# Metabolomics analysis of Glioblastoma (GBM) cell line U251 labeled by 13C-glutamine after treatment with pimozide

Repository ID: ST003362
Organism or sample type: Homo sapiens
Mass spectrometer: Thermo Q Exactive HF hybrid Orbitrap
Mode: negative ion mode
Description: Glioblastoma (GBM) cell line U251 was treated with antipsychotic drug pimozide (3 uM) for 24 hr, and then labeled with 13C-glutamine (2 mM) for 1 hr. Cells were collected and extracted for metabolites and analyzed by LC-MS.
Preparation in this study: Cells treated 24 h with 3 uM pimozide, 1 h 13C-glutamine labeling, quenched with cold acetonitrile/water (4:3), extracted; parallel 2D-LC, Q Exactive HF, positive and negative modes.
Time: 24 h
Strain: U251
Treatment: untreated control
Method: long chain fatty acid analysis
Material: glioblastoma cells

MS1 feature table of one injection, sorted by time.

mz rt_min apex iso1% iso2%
668.312 12.79 1.8e5 - -
313.275 12.80 6.8e4 - -
749.315 12.80 9.4e4 - -
241.218 12.80 7.7e4 - -
392.282 12.80 7.3e4 - -
323.259 12.81 2.3e5 24 -
717.519 12.81 7.7e4 42 -
394.932 12.81 1.1e5 - -
478.330 12.81 8.1e4 43 -
398.328 12.81 2.7e5 24 -
556.304 12.81 1.8e5 - -
392.934 12.81 1.3e5 - -
391.289 12.81 7.4e4 - -
412.344 12.82 1.8e5 - -
363.232 12.82 1.4e5 22 -
370.260 12.82 1.4e5 22 -
598.314 12.82 1.0e5 - -
403.250 12.82 6.7e4 - -
390.937 12.82 7.6e4 - -
601.028 12.82 6.3e4 - -
377.273 12.82 6.1e4 - -
425.328 12.83 6.5e4 - -
365.231 12.83 6.2e4 - -
325.275 12.83 1.1e5 - -
414.323 12.83 1.5e5 30 -
428.338 12.83 1.2e5 - -
579.464 12.83 8.6e4 44 -
569.022 12.83 6.3e4 - -
255.175 12.83 4.3e5 20 -
429.286 12.83 1.1e5 - -
713.436 12.83 9.2e4 - -
282.945 12.83 7.4e4 - -
358.973 12.83 6.4e4 - -
727.451 12.84 9.0e4 39 -
319.190 12.85 2.4e5 18 -
333.205 12.85 1.4e5 14 -
255.215 12.85 2.4e5 18 25
505.143 12.85 7.2e4 - -
297.208 12.85 1.6e5 - -
436.215 12.85 6.5e4 - -
412.253 12.86 2.0e5 24 -
435.211 12.86 2.2e5 - -
418.318 12.86 7.5e4 - -
407.263 12.87 2.3e5 - -
580.400 12.88 8.0e4 - -
273.234 12.89 2.8e5 11 -
543.463 12.89 2.1e5 33 -
467.338 12.89 6.7e4 - -
633.037 12.89 8.7e4 - -
354.151 12.89 1.8e5 27 -
353.233 12.89 1.7e5 24 -
558.321 12.89 7.5e4 - -
356.206 12.89 1.0e5 - -
371.153 12.89 7.5e4 - -
283.228 12.89 6.4e4 - -
608.376 12.90 7.4e4 50 -
339.217 12.90 3.2e5 21 -
365.270 12.91 6.9e4 - -
375.276 12.91 1.4e5 27 -
361.260 12.91 1.2e5 - -
391.306 12.91 8.1e4 - -
405.322 12.91 7.2e4 - -
547.349 12.92 7.1e4 - -
239.202 12.92 2.5e5 18 -
405.287 12.92 7.8e4 29 -
535.306 12.92 7.4e4 44 -
391.271 12.93 1.2e5 - -
311.259 12.93 8.7e4 - -
298.247 12.94 2.4e5 13 -
707.435 12.94 9.9e4 - -
408.266 12.94 7.1e4 - -
285.244 12.95 1.3e5 23 -
388.253 12.95 6.8e4 30 -
418.297 12.95 1.2e5 - -
560.308 12.96 7.8e4 - -
537.365 12.96 7.4e4 - -
301.218 12.96 1.3e5 23 -
429.286 12.96 2.6e5 26 -
551.380 12.96 6.6e4 - -
341.270 12.97 3.9e5 21 -
481.401 12.97 3.3e5 30 -
559.306 12.97 2.4e5 - -
447.298 12.97 7.5e4 26 -
303.197 12.97 8.8e4 - -
706.432 12.98 2.1e5 - -
490.331 12.98 1.5e5 - -
269.212 12.99 1.8e5 19 -
625.339 12.99 7.1e4 - -
552.367 13.00 1.1e5 33 -
419.302 13.00 1.4e5 25 -
449.312 13.00 6.6e4 - -
447.273 13.02 1.2e5 30 -
716.456 13.02 7.4e4 - -
532.341 13.03 2.4e5 29 -
461.287 13.03 7.7e4 38 -
776.437 13.03 6.5e4 - -
556.343 13.03 1.9e5 32 -
435.311 13.03 8.2e4 34 -
390.938 13.04 6.7e4 - -
367.298 13.05 1.6e5 23 17
